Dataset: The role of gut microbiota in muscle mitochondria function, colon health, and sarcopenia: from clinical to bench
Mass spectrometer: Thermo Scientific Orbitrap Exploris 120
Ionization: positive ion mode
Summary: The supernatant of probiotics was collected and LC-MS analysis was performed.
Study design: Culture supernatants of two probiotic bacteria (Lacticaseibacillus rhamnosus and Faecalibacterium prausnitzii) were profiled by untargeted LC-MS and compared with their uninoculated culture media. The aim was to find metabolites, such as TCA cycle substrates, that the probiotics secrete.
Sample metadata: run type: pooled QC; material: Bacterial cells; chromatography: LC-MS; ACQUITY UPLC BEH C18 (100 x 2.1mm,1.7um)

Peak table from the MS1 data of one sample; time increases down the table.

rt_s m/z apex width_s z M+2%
201 213.1 5.5e5 5 - -
201 859.4 5.4e5 10 - -
202 147.1 6.9e6 3 - -
202 513.2 2.1e6 4 1 -
202 143.1 1.9e6 3 - -
202 283.1 1.3e6 3 - -
202 711.9 1.2e6 3 - -
202 711.4 1.1e6 3 1 -
202 81.2 1.0e6 3 - -
202 619.3 7.7e5 4 - -
202 559.3 6.4e5 4 - -
202 588.3 7.2e6 3 1 -
202 659.3 4.4e6 3 1 8
202 501.3 3.3e6 3 - -
202 697.3 2.3e6 3 1 13
202 545.3 1.8e6 3 - -
202 253.1 1.1e6 5 - -
202 583.3 9.5e5 5 - -
202 767.4 8.7e5 3 1 -
202 766.9 8.3e5 3 - -
202 752.9 8.2e5 4 1 -
202 244.1 7.9e5 4 - -
202 405.2 7.5e5 2 - -
202 567.3 7.0e5 2 - -
202 237.1 4.6e5 3 - -
203 843.4 3.5e6 3 1 -
203 681.3 3.3e6 3 1 12
203 523.2 1.4e6 3 1 -
203 230.2 1.2e6 4 - -
203 752.3 1.2e6 3 - -
203 722.4 1.0e6 2 - -
204 821.4 2.3e6 3 1 20
204 320.2 1.4e6 2 - -
204 191.0 1.0e6 2 - -
204 333.0 6.8e5 3 - -
204 225.0 6.5e6 3 - -
204 307.0 2.7e6 3 - -
204 389.0 2.0e6 3 1 -
204 798.3 1.7e6 2 - -
204 776.4 1.3e6 6 1 27
204 887.4 1.2e6 3 - -
204 703.3 8.7e5 3 - -
204 553.1 8.6e5 4 - -
204 247.0 8.5e5 2 - -
204 362.0 6.7e5 3 - -
206 573.1 6.6e6 3 - -
206 491.1 6.4e6 3 - -
206 256.0 5.2e6 3 - -
206 245.0 4.9e6 3 - -
206 655.1 4.6e6 2 - -
206 409.1 4.4e6 3 - -
206 737.1 4.3e6 2 - -
206 819.1 3.2e6 2 - -
206 556.0 1.7e6 3 - -
206 449.0 7.4e5 3 - -
206 845.5 5.6e5 6 - -
206 814.0 7.1e6 3 1 -
206 582.5 5.6e6 3 1 -
206 322.0 5.5e6 3 - -
206 705.5 5.0e6 3 1 -
206 486.0 4.9e6 3 1 -
206 954.0 4.8e6 3 1 -
206 896.0 4.6e6 3 1 -
206 404.0 4.4e6 3 - -
206 541.5 4.3e6 3 - -
206 746.5 4.3e6 3 - -
206 623.5 4.1e6 3 - -
206 664.5 3.6e6 3 1 -
206 802.0 3.6e6 3 1 -
206 978.0 3.1e6 3 1 -
206 787.5 3.0e6 3 - -
206 720.0 2.8e6 3 1 -
206 734.5 2.7e6 2 - -
206 758.5 2.6e6 3 - -
206 1036.1 2.6e6 3 - -
206 553.5 2.4e6 3 - -
206 857.5 2.4e6 3 - -
206 816.5 2.4e6 3 - -
206 840.5 2.4e6 3 - -
206 828.5 2.3e6 3 - -
206 638.0 2.3e6 3 - -
206 693.5 2.3e6 3 - -
206 884.0 2.3e6 3 1 -
206 676.5 2.1e6 3 - -
206 901.1 2.1e6 3 - -
206 635.5 2.1e6 3 - -
206 881.5 2.0e6 3 - -
206 717.5 2.0e6 3 - -
206 747.0 1.9e6 3 - -
206 799.5 1.8e6 3 - -
206 910.5 1.7e6 3 - -
206 788.0 1.6e6 3 - -
206 665.0 1.5e6 3 - -
206 838.0 1.5e6 4 - -
206 624.0 1.4e6 3 - -
206 755.9 1.3e6 3 1 -
206 829.0 1.3e6 3 - -
206 920.0 1.2e6 4 - -
206 735.0 1.2e6 3 - -
206 502.0 1.2e6 3 - -
206 990.0 1.2e6 3 - -
206 677.0 1.1e6 3 - -
206 922.5 1.1e6 3 - -
206 694.0 1.0e6 3 - -
206 1060.0 1.0e6 3 - -
206 776.0 1.0e6 3 - -
206 759.0 1.0e6 5 - -
206 729.4 9.6e5 2 - -
206 512.5 9.5e5 4 - -
206 852.5 9.3e5 3 - -
206 831.5 9.0e5 3 - -
206 221.0 8.8e5 4 - -
206 858.0 7.9e5 3 - -
206 800.0 7.8e5 4 - -
206 790.5 7.6e5 3 - -
206 1019.0 7.4e5 3 - -
206 718.0 6.9e5 4 - -
206 661.0 6.2e5 6 - -
206 78.7 5.7e5 3 - -
206 811.5 5.3e5 3 - -
206 923.0 4.7e5 3 - -
206 526.0 4.6e5 4 - -
207 527.0 5.8e6 3 1 -
207 609.0 5.6e6 3 1 -
207 949.0 4.7e6 3 1 -
207 188.0 4.6e6 5 - -
207 1007.0 4.3e6 3 1 14
207 691.0 4.3e6 3 1 -
207 773.0 3.2e6 3 1 -
207 580.0 2.8e6 3 1 -
207 662.0 2.8e6 3 - -
207 773.5 2.5e6 3 - -
207 744.0 2.2e6 3 1 -
207 855.0 2.1e6 3 - -
207 826.0 2.0e6 3 1 -
207 1031.0 1.9e6 3 1 -
207 527.5 1.8e6 3 - -
207 498.0 1.8e6 3 - -
207 1089.0 1.7e6 3 1 -
207 691.5 1.7e6 3 - -
207 937.0 1.6e6 5 - -
207 473.0 1.6e6 3 - -
207 802.5 1.6e6 3 - -
207 75.4 1.5e6 3 - -
207 785.5 1.4e6 3 1 -
207 674.0 1.4e6 5 - -
207 583.0 1.4e6 3 - -
207 706.0 1.4e6 3 - -
207 908.0 1.4e6 3 1 -
207 814.5 1.3e6 3 - -
207 796.9 1.3e6 4 1 -
207 255.0 1.3e6 5 - -
207 509.9 1.3e6 5 - -
207 925.5 1.2e6 3 - -
207 978.5 1.1e6 3 - -
207 855.5 1.1e6 3 - -
207 870.0 1.1e6 2 - -
207 972.9 1.0e6 4 - -
207 145.0 1.0e6 8 - -
207 937.5 9.4e5 4 - -
207 688.5 8.8e5 3 - -
207 770.5 8.8e5 3 - -
207 684.4 8.6e5 4 - -
207 1002.0 8.5e5 3 - -
207 966.5 8.1e5 3 - -
207 84.6 7.3e5 3 - -
207 911.0 7.1e5 3 - -
207 949.5 7.0e5 3 - -
207 797.4 6.5e5 5 - -
207 554.0 5.9e5 3 - -
207 749.5 5.9e5 5 - -
207 767.9 5.8e5 4 - -
207 636.0 5.0e5 3 - -
207 78.1 4.9e5 3 - -
207 771.0 4.5e5 5 - -
208 656.0 6.5e6 3 - -
208 176.0 5.0e6 3 - -
208 738.0 4.2e6 3 1 -
208 820.1 2.9e6 3 - -
208 568.5 2.8e6 3 - -
208 644.9 2.6e6 5 - -
208 650.5 2.5e6 3 - -
208 808.9 2.5e6 4 1 -
208 154.1 2.4e6 3 - -
208 609.5 2.4e6 3 - -
208 726.9 2.3e6 5 - -
208 732.5 2.3e6 3 - -
208 902.1 2.2e6 3 - -
208 597.5 2.1e6 3 - -
208 679.5 2.1e6 3 - -
208 556.5 1.9e6 4 - -
208 761.5 1.7e6 4 - -
208 638.5 1.6e6 3 - -
208 136.0 1.6e6 3 - -
208 890.9 1.6e6 3 - -
208 703.5 1.5e6 4 - -
208 720.5 1.5e6 3 - -
208 391.0 1.4e6 5 - -
208 715.0 1.4e6 3 - -
208 633.0 1.4e6 5 - -
